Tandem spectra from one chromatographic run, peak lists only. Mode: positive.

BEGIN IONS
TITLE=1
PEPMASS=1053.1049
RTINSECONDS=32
132.1030 5
192.0407 7
496.8496 6
545.3909 8
886.1330 6
922.0101 100
922.1361 4
923.0142 21
924.0087 13
END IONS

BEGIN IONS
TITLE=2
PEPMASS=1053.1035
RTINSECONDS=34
132.1007 18
204.0646 5
220.0354 5
221.0325 6
242.0160 6
612.0983 9
922.0062 100
923.0100 22
924.0027 11
END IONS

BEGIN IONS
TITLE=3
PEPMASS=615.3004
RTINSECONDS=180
116.0671 31
129.0629 14
144.0608 16
147.0803 14
155.0773 24
171.0772 15
173.0896 30
266.1192 14
268.1292 15
286.1421 100
287.1938 14
318.6597 14
353.2161 18
382.1836 18
383.1931 83
384.2001 18
395.6885 15
410.1787 43
440.2142 43
449.7487 16
472.7338 20
615.3066 14
END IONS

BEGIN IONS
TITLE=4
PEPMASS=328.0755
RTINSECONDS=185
182.0703 9
197.0934 50
198.0990 20
208.0883 10
210.0269 17
214.0527 10
241.0676 81
242.0677 16
251.0524 78
252.0560 10
254.0849 11
256.0537 34
257.0529 16
265.0657 12
266.0750 100
267.0790 26
283.0747 9
285.0540 38
310.0654 80
311.0645 11
312.0604 12
328.0745 67
END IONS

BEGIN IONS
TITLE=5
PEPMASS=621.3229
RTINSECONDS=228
86.0956 29
120.0788 62
121.0865 40
173.0592 40
188.1425 29
217.0972 28
227.1746 36
229.1518 30
240.1299 42
258.1472 29
263.1061 92
286.1444 54
320.1258 80
321.1327 31
344.1602 28
369.1892 33
399.2224 28
405.2191 100
406.2094 29
408.2552 29
433.2093 28
583.2202 27
END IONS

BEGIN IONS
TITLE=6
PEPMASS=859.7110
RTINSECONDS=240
86.0931 7
189.0829 5
217.1179 100
218.0093 6
218.1230 16
259.0937 5
330.1124 6
332.2032 6
341.1538 7
357.1871 5
387.1438 12
388.1455 5
543.0918 5
609.2446 6
630.2364 6
663.8173 6
781.1280 5
810.4544 5
829.7978 7
839.4398 5
841.2262 5
847.9274 5
END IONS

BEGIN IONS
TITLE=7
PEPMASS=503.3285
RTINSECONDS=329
59.0293 7
135.0007 8
163.0564 9
167.9252 7
172.0772 9
191.0124 11
195.1195 7
242.1934 8
244.1672 79
245.1714 19
246.1723 7
260.0099 9
260.1631 100
261.1667 15
270.9437 7
294.8609 8
308.8891 7
309.1267 8
327.2297 9
356.8993 11
372.9957 9
375.9615 7
END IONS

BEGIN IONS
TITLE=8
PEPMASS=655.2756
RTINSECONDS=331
132.9941 10
135.0011 13
203.0793 11
215.1221 9
252.1592 12
270.1491 15
326.2523 9
351.0611 10
364.2027 13
369.1931 12
409.0067 12
455.1316 9
465.1734 10
468.0632 13
485.9143 9
488.1516 12
492.2094 12
542.4670 11
543.0505 11
545.9449 12
550.8746 9
655.2730 100
END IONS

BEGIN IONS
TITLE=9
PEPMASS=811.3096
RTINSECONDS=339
140.0640 6
225.1047 7
225.8150 6
245.1288 6
312.1293 5
343.7182 6
365.2963 6
409.1707 6
425.1365 100
425.1835 7
426.1405 31
427.1375 13
428.2104 8
500.0021 5
542.2543 6
543.0647 6
549.8956 5
565.7168 5
598.0953 6
671.8782 5
673.6054 6
708.9804 7
END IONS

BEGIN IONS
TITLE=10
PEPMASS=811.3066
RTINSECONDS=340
120.9904 9
122.1081 8
183.0180 8
184.0733 35
185.0756 10
186.0748 9
215.1748 8
230.1220 10
254.8147 10
273.1142 9
291.0731 10
329.1817 8
371.0788 8
409.1644 10
425.1362 100
426.1446 33
427.1372 24
539.8870 10
560.1703 10
586.0229 9
637.8448 10
711.2158 9
END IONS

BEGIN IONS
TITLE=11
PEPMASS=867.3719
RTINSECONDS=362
135.0121 10
142.9439 8
160.8553 8
184.0800 13
285.1723 9
296.1557 8
353.9851 9
389.9883 11
409.2396 9
410.1851 7
426.9232 8
437.1854 10
438.1871 15
453.1652 100
454.1714 28
455.1747 13
605.5507 9
685.5905 9
695.1694 8
728.8271 7
746.1499 8
784.2199 7
END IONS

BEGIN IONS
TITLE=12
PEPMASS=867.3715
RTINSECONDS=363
174.1197 6
205.0101 5
246.9495 4
283.1953 4
294.9699 5
331.9498 4
346.3246 4
396.3777 4
437.1948 18
437.2408 4
438.1957 4
450.4237 4
453.1678 100
454.1690 23
455.1662 9
456.8888 4
477.1205 4
533.2513 5
544.1440 4
566.7616 4
572.7924 6
660.3599 5
END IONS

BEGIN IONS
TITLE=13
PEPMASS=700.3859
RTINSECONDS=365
71.9410 4
117.9982 4
120.0825 4
135.0004 3
159.0654 3
192.9983 3
220.9692 3
232.2193 3
286.1797 100
286.2288 4
287.1823 12
288.1850 4
314.0954 3
343.9908 3
435.0201 3
437.1990 12
453.1745 3
479.9167 4
504.9300 3
583.1388 3
587.1876 3
600.0461 3
END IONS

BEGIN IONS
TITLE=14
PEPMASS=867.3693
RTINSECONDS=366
84.0800 2
291.2703 2
314.0210 2
375.4408 2
413.0524 2
429.3539 3
437.1909 6
450.7989 2
453.1673 100
454.1705 45
454.3257 2
455.1678 18
455.2384 2
456.1735 4
629.9211 2
END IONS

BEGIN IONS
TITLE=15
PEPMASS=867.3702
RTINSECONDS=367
437.1943 3
453.1679 100
453.2473 3
454.1692 31
455.1679 11
456.1694 3
END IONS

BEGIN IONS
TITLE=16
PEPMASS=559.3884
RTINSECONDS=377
98.9681 7
107.8525 5
136.0373 6
157.0709 5
161.0066 5
185.0793 6
222.1674 5
270.1848 40
270.2437 7
271.1850 8
272.2008 79
273.2022 35
288.1949 100
289.1961 18
289.2520 6
315.2274 5
369.8654 6
463.3811 7
496.2350 5
521.0201 5
521.1653 5
528.9450 5
END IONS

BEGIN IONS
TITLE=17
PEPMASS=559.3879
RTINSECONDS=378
56.0781 6
117.9981 6
149.0177 6
162.0475 5
175.0390 7
204.0804 6
208.1070 5
218.9054 7
250.0109 5
258.9754 6
270.1836 21
271.1869 16
272.2010 67
273.2063 21
288.1947 100
289.1980 18
294.1784 5
298.1878 5
310.1339 5
418.9192 5
498.1542 5
519.3290 5
END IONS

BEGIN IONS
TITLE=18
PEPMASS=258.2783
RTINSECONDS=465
83.0352 11
104.0063 10
119.0708 18
130.0618 14
130.9525 16
132.0764 10
140.0732 20
145.0766 13
146.0594 47
147.0667 51
148.0728 12
157.0933 12
159.0778 13
161.0394 31
172.1058 9
175.0625 100
176.0292 10
176.0805 11
184.0977 9
188.0713 21
189.0789 9
215.0841 13
END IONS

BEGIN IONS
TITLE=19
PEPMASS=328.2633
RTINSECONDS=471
111.1117 6
142.9106 5
158.8747 5
159.0680 24
172.0751 19
173.0787 6
183.0795 8
184.0756 15
184.2136 6
186.0908 16
186.2210 12
190.1559 6
201.0982 6
205.0840 5
228.1356 6
242.1590 5
274.2088 6
274.8510 6
323.0392 6
326.2477 12
326.3761 21
328.2635 100
END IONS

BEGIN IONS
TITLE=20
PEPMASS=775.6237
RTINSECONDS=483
178.1667 16
184.0745 100
185.0718 13
243.2183 12
295.0860 20
308.2952 14
339.2986 14
357.2370 12
377.2767 14
385.2685 15
456.3238 14
491.3672 14
496.3457 15
497.2406 13
597.4871 21
598.5031 13
604.3726 18
605.5778 12
632.5683 14
634.5649 15
662.5990 12
760.6356 15
END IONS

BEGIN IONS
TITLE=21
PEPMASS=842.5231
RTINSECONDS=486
84.0800 14
125.0003 11
138.0549 11
162.9521 13
184.0723 100
186.0734 21
207.9980 15
281.9756 15
341.3117 13
366.1345 11
388.9330 11
478.3273 11
481.2323 13
577.5154 12
580.5377 14
605.5458 11
725.5102 13
781.5718 12
782.5635 28
783.5763 28
784.5795 15
839.6682 11
END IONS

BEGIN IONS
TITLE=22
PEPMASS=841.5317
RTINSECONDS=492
86.0952 12
146.9872 11
184.0727 100
210.0644 12
242.1530 11
295.2260 13
318.1703 11
525.2757 11
537.1002 13
577.5195 11
579.5302 39
612.2168 14
655.5542 12
656.5945 13
675.6182 14
780.6023 19
781.5468 13
781.5969 15
782.5602 37
783.5901 26
785.6013 11
786.5891 12
END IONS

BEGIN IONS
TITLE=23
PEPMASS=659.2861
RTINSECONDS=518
138.0525 4
153.0189 4
221.0871 3
298.0125 4
339.0201 3
339.0457 4
347.1312 3
393.0884 4
452.5478 4
525.0417 4
526.1757 8
527.1821 7
552.5314 4
581.2374 4
582.2435 5
583.2502 11
637.3024 5
638.2984 12
639.3184 7
639.3705 4
646.3358 3
659.2852 100
END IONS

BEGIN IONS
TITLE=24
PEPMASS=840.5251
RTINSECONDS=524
104.1057 12
126.0404 12
146.9802 15
184.0728 100
185.0773 12
207.9951 11
286.0088 12
305.9889 11
350.1396 12
508.8007 11
579.5366 24
580.5529 17
655.5621 18
656.5881 11
657.6111 21
721.4670 16
780.5783 26
782.5687 52
783.5754 22
784.5851 20
837.6660 15
838.4955 13
END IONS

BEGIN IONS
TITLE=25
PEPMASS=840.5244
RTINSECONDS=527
86.0989 12
111.1202 9
121.1019 11
146.9789 9
184.0729 100
204.1061 10
207.9985 9
335.2538 9
577.5249 19
579.5255 20
599.5010 9
605.5413 13
656.5914 17
659.5735 10
723.4936 10
780.5651 13
781.5878 16
782.5662 37
783.5753 14
784.5786 12
789.5958 10
837.6713 10
END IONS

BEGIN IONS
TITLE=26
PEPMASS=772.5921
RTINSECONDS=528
102.0632 7
104.1199 6
184.0721 100
185.0751 14
206.0846 6
339.2914 9
341.3014 10
366.1400 7
603.5496 7
616.6220 6
627.5336 15
628.5370 24
629.5408 11
630.5478 8
632.5551 12
633.5661 7
634.5881 8
704.4036 6
758.5654 6
768.5623 10
769.5567 7
770.6075 9
END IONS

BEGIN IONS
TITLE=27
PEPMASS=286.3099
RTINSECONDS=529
128.0457 21
130.0691 22
133.0514 21
146.0576 21
147.0676 19
157.0709 25
158.0640 21
162.0500 31
174.0547 20
175.0601 100
176.0627 31
186.0547 52
188.0689 38
200.0695 24
226.0807 21
230.1247 22
231.1602 23
243.0881 20
250.1335 20
267.1255 21
273.2059 23
284.2955 20
END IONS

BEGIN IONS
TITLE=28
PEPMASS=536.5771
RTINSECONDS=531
137.1317 10
179.0675 11
181.0868 11
222.0669 13
234.1075 11
239.0422 12
264.2744 12
281.2921 9
282.2788 10
283.2625 13
284.3006 14
308.0129 11
309.1373 12
311.2870 13
336.3578 10
366.3952 10
395.1523 9
396.6552 10
397.3665 43
398.3753 10
487.1555 10
536.5797 100
END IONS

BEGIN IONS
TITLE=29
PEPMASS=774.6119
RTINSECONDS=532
68.9083 4
110.1063 5
111.1119 5
124.9995 8
146.9793 10
155.1784 5
184.0739 100
184.7890 5
185.0763 19
195.0042 5
264.2647 5
271.1238 5
316.9485 5
341.3000 5
505.3413 5
512.3273 5
603.5404 4
605.5250 5
631.5690 9
714.4745 5
760.5786 5
772.5321 6
END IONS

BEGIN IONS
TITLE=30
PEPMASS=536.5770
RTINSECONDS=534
109.0950 10
111.0804 9
132.9919 9
184.0725 12
185.1053 9
198.0599 13
201.1013 10
212.1296 10
214.0797 10
260.9595 8
283.2776 9
284.2931 28
285.2983 9
322.3468 12
340.3505 9
349.9596 12
366.3793 9
367.3733 9
397.3687 13
474.2983 9
477.2597 9
536.5771 100
END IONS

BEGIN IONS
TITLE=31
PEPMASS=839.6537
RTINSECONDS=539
122.1036 13
123.1139 13
138.0503 14
146.9860 21
184.0727 100
185.0714 20
204.1884 15
577.5151 24
631.5741 13
655.5690 15
723.4687 20
776.6088 15
777.5866 26
778.6194 13
780.5845 16
781.5933 13
782.4954 14
782.5740 40
783.5625 34
785.5456 22
836.6102 32
839.6469 22
END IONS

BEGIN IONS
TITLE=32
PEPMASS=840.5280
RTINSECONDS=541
86.0971 16
88.0186 9
122.1080 10
146.9799 22
170.0699 10
184.0726 100
186.0755 10
189.1651 11
244.0934 12
303.1859 11
577.5217 23
580.5546 10
599.4954 15
600.5011 11
608.5484 9
656.5770 10
723.4922 23
780.5662 13
781.5941 12
782.5567 39
783.5662 22
837.6216 18
END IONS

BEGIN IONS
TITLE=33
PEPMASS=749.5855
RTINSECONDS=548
46.0172 4
86.0962 3
95.0819 6
124.9975 4
165.1651 4
184.0726 100
185.0737 11
186.0733 5
203.1815 4
264.2389 3
265.2536 7
308.2921 7
309.3134 3
341.3027 4
361.2747 7
604.5408 7
605.5518 29
606.5508 16
607.5515 7
608.5704 5
746.6162 5
747.6083 4
END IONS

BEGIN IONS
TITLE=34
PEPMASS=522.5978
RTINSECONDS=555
63.0909 5
123.1140 4
149.0470 5
162.0527 4
184.0709 5
211.1089 4
260.1670 4
261.9399 4
264.1548 4
270.3250 9
282.3164 4
339.3245 5
359.3218 5
406.0053 3
418.1306 3
461.2718 4
478.8244 3
479.2674 5
480.2880 4
494.1387 4
521.0251 3
522.5975 100
END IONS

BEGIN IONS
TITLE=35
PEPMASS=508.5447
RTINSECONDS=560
150.0655 8
184.0708 7
218.1326 6
219.1614 6
226.2093 6
253.2240 6
254.2951 7
256.2605 9
257.2636 9
264.2774 9
270.3288 9
284.2946 9
287.3148 5
296.8267 10
300.1132 7
326.0691 9
420.2182 10
437.2408 5
448.0601 7
499.9706 5
506.3870 5
508.5443 100
END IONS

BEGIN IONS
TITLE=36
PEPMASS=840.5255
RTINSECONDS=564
108.0135 12
109.1051 19
120.9640 13
184.0383 21
184.0730 100
185.0804 16
203.1783 13
208.9996 14
295.2429 12
500.1435 14
580.5431 14
633.6535 14
650.4308 12
653.5735 13
656.5920 21
723.4921 13
780.5801 21
781.5899 28
782.5610 37
783.5706 18
836.6359 19
837.6432 17
END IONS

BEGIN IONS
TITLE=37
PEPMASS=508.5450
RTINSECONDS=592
88.0727 7
102.0892 7
105.0713 9
144.1371 7
146.1222 9
168.0409 10
176.0661 8
184.0761 7
209.8541 8
212.8683 8
216.9276 7
237.2289 8
254.2910 7
255.2556 9
256.2649 22
257.3082 7
270.3123 6
365.1477 7
369.4182 7
394.3460 8
492.5487 11
508.5455 100
END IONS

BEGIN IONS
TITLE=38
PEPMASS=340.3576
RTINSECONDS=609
88.0753 25
97.0827 9
107.0449 13
175.0602 7
175.1049 10
186.0857 9
198.1020 8
200.1469 11
203.1135 6
204.0863 11
216.0797 10
228.1150 9
251.2385 7
253.1515 7
255.1416 6
255.1924 11
268.1632 8
268.3130 10
296.2984 6
297.1592 8
298.2980 9
340.3563 100
END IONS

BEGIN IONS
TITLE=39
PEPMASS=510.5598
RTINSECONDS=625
85.1001 8
123.1226 7
133.0833 7
186.0771 7
205.1009 8
239.1492 9
254.2986 9
256.2632 7
282.2657 8
282.3091 18
283.1147 10
283.8007 8
286.3044 9
286.9674 9
296.3333 8
426.2084 8
428.5138 7
467.3788 9
492.5409 10
508.4214 7
508.5787 100
510.5583 41
END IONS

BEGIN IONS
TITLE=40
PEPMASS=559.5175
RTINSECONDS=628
123.1186 7
147.0108 11
154.0860 9
227.1286 9
233.0197 11
266.9734 13
271.8840 11
307.2637 8
357.1853 9
371.0064 12
376.9765 8
384.8170 9
386.0892 8
406.3665 10
417.3147 9
437.3582 8
506.2719 8
517.3978 8
518.4156 9
556.5782 8
557.5348 10
559.5214 100
END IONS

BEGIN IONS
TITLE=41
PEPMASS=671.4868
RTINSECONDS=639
104.0024 12
119.0860 28
131.1143 14
171.0126 12
190.0221 13
205.1016 13
240.2363 14
268.8149 13
269.1703 12
300.3101 16
323.2544 12
333.0197 15
333.2047 12
335.2176 21
339.2810 13
389.2280 13
391.2455 12
496.4043 13
633.6102 13
668.4362 12
669.4778 12
671.4847 100
END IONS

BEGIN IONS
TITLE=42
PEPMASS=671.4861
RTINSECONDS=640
122.0732 12
141.0990 10
154.1009 14
168.0383 10
177.1286 16
220.9608 11
242.1073 10
242.8471 12
289.1616 11
294.2133 10
335.2200 9
341.3055 14
373.2422 10
384.7899 11
413.2519 14
502.0453 10
533.4639 12
575.5853 10
653.8801 12
667.6045 10
669.4702 13
671.4828 100
END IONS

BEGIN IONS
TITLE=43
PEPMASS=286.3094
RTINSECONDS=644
79.0959 8
95.0368 9
104.0487 10
118.0628 9
130.0440 9
130.0630 8
135.9468 12
146.0599 23
147.0664 26
148.0896 9
160.0745 12
162.0499 8
170.0593 13
175.0607 100
175.0943 9
176.0672 24
186.0542 44
188.0697 17
188.1028 9
189.0753 8
202.0820 13
203.0790 9
END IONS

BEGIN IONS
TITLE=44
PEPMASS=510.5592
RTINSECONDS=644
129.1434 15
133.0904 14
175.0414 11
176.0633 12
199.2166 12
216.8747 11
242.2827 16
254.2832 35
258.2732 21
282.3234 19
283.3255 13
286.3045 13
310.3086 12
314.2111 11
318.8192 13
326.8193 13
357.1465 12
377.7861 14
405.1798 12
492.5466 18
508.5793 100
510.5611 63
END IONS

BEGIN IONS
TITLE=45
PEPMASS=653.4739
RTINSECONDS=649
117.0994 17
137.0943 14
147.1141 16
150.1336 13
158.9575 16
162.9953 24
225.0030 14
226.9513 15
243.9442 15
264.2671 69
282.2861 14
283.2823 16
288.9411 14
323.3145 15
332.8594 19
348.0580 15
365.1326 15
468.3773 19
470.3020 14
559.0411 18
605.5900 16
653.4741 100
END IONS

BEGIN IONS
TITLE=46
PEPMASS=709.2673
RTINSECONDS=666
97.1060 13
144.1154 13
215.1479 13
297.2509 13
367.0717 13
381.2945 15
433.1074 13
524.3960 16
559.5056 15
605.4472 13
646.9116 14
653.2036 13
658.6384 16
667.2341 100
667.3207 16
668.2426 34
669.2354 69
669.3255 14
670.2426 24
671.2195 24
671.6393 13
707.6295 16
END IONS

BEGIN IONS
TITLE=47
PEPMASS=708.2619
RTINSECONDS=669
125.1135 10
175.1571 9
184.0693 8
184.1109 11
215.9418 12
233.0223 7
284.8264 7
314.2181 9
437.4023 8
499.2500 8
525.3069 8
623.5609 7
651.2136 20
667.2327 100
668.2299 22
669.2366 46
670.2378 23
671.2172 9
672.2186 8
685.2220 8
705.7853 10
708.2626 16
END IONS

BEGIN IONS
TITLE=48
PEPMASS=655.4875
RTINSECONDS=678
90.9727 13
101.0732 15
104.0060 13
120.0059 14
123.0387 12
148.9422 15
161.0138 16
163.0127 13
164.9268 14
218.9225 14
241.2593 12
249.1310 12
256.1324 14
265.2717 20
283.2849 15
315.2899 19
317.2129 14
336.9402 14
375.2514 12
404.7393 13
652.5997 20
655.4900 100
END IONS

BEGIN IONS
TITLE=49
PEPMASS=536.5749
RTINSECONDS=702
104.0058 7
135.0026 9
136.0208 7
147.0076 7
149.0440 8
158.9621 7
184.8911 7
190.0294 8
199.0284 7
281.2914 16
282.2763 44
283.2768 11
283.3196 8
284.2913 11
285.2925 8
297.3364 7
309.1921 7
343.2895 9
370.9893 8
492.5475 8
493.5539 8
536.5756 100
END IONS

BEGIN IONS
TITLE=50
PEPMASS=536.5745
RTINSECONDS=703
63.9907 9
110.1016 9
148.0071 8
162.0571 9
162.9998 9
167.0010 9
185.8707 9
190.0186 9
217.0616 10
249.1465 9
264.2765 10
270.3198 10
280.9442 12
282.2791 50
284.2916 23
299.3049 13
381.1425 9
493.5492 9
520.6056 9
533.3872 10
533.5552 10
536.5748 100
END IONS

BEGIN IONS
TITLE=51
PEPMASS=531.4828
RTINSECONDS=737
90.9726 13
98.9203 10
104.0059 15
158.9639 21
162.0090 13
162.0469 13
189.1178 13
241.0861 11
251.1365 13
257.0076 14
268.2921 11
270.3048 10
295.1156 14
303.1882 15
316.9683 16
342.9099 12
346.8897 16
395.2251 14
397.2236 15
398.1869 11
460.5015 10
531.4836 100
END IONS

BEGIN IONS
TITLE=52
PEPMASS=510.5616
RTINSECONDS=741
105.0692 12
109.0967 12
176.0619 27
208.9508 12
226.2121 21
242.0709 12
254.2180 12
254.2457 25
254.2807 23
281.3039 12
282.2735 15
282.3156 26
283.3265 13
284.2842 12
288.1743 19
311.0515 14
311.3109 13
322.9962 11
326.9955 13
492.5569 27
508.5795 77
510.5581 100
END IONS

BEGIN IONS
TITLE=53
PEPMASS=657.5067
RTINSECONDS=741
89.0567 13
148.0800 16
158.9749 19
162.0448 18
176.0660 14
191.1632 12
216.9187 12
234.9106 13
243.2336 15
286.9911 14
287.2640 14
292.1122 12
294.9526 21
317.2123 13
366.0635 15
381.9084 15
383.3743 13
570.0596 12
598.5950 12
602.5312 12
640.4014 13
657.5043 100
END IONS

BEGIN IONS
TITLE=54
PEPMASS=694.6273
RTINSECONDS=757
87.0442 18
154.1007 14
176.0585 19
184.0709 17
191.0263 19
218.9264 24
226.9539 20
232.0591 16
265.2514 14
273.0027 14
321.1420 16
367.2635 17
370.3594 18
489.8886 15
560.5037 100
561.5027 46
561.6019 16
577.4508 15
579.5497 16
608.1964 19
692.4742 16
694.6241 84
END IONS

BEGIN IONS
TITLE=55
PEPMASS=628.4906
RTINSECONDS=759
87.9761 15
90.9714 11
147.0233 17
158.9622 16
171.0259 12
188.0029 14
201.8666 12
206.8938 14
226.9014 12
227.9506 11
233.0175 16
252.8772 12
262.1918 12
268.3073 12
334.9713 11
352.0874 11
355.2785 13
433.0173 14
560.5042 100
561.5053 43
562.5062 13
624.6667 11
END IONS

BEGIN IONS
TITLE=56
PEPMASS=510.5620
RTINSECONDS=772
81.0671 11
83.0823 10
152.1450 11
158.0291 13
160.0396 13
170.0311 10
176.0583 12
176.0787 14
214.0098 10
236.9720 11
254.2564 10
257.2637 10
282.3189 45
283.2624 10
307.1656 10
315.0861 12
318.7948 10
337.3609 11
492.5517 17
508.5418 39
508.5850 38
510.5618 100
END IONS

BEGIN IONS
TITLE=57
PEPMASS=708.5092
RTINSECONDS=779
117.0929 14
124.9981 14
147.0176 13
158.9674 15
161.0167 14
353.9233 14
354.9375 14
363.9066 13
366.7372 14
461.4933 17
483.3539 14
495.2610 32
496.2676 21
497.2715 14
551.3295 41
551.4063 24
552.3287 21
553.3357 18
607.3887 100
608.3937 24
663.4529 72
664.4544 37
END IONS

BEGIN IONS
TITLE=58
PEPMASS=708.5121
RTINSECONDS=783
167.1405 7
226.9576 8
230.1009 6
263.9578 6
319.6723 8
320.9994 7
368.9948 7
406.2057 7
495.2671 62
496.2697 14
497.2693 7
551.3275 86
552.3310 32
553.3287 17
555.2787 6
607.3902 100
608.3953 48
663.4523 88
664.4550 44
665.0428 6
665.4598 13
708.5132 11
END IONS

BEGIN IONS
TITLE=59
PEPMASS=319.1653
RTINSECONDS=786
63.0340 9
90.9806 12
121.0733 14
175.9949 9
176.8345 10
196.0784 9
197.0929 11
205.1410 11
206.0588 10
212.1120 8
213.1127 18
215.1249 14
222.0933 12
237.1156 7
238.0931 8
247.0713 10
262.1230 10
263.1248 10
277.1364 10
278.1391 19
302.2485 10
319.1678 100
END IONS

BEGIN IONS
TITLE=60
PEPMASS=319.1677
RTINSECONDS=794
109.0700 9
136.0793 8
145.1032 12
166.1091 9
168.8695 9
173.0802 8
191.1252 9
205.1414 9
212.1062 10
213.1134 62
217.1184 9
231.0851 10
235.0880 10
237.1160 42
238.1116 9
260.1716 10
261.1364 10
263.1078 11
278.1401 36
291.1286 12
300.1309 10
319.1674 100
END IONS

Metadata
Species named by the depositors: Homo sapiens
Instrument: maXis
Preparation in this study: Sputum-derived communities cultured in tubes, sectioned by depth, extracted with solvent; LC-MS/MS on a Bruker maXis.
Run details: material: sputum culture section
Study: 3D WinCF Tubes
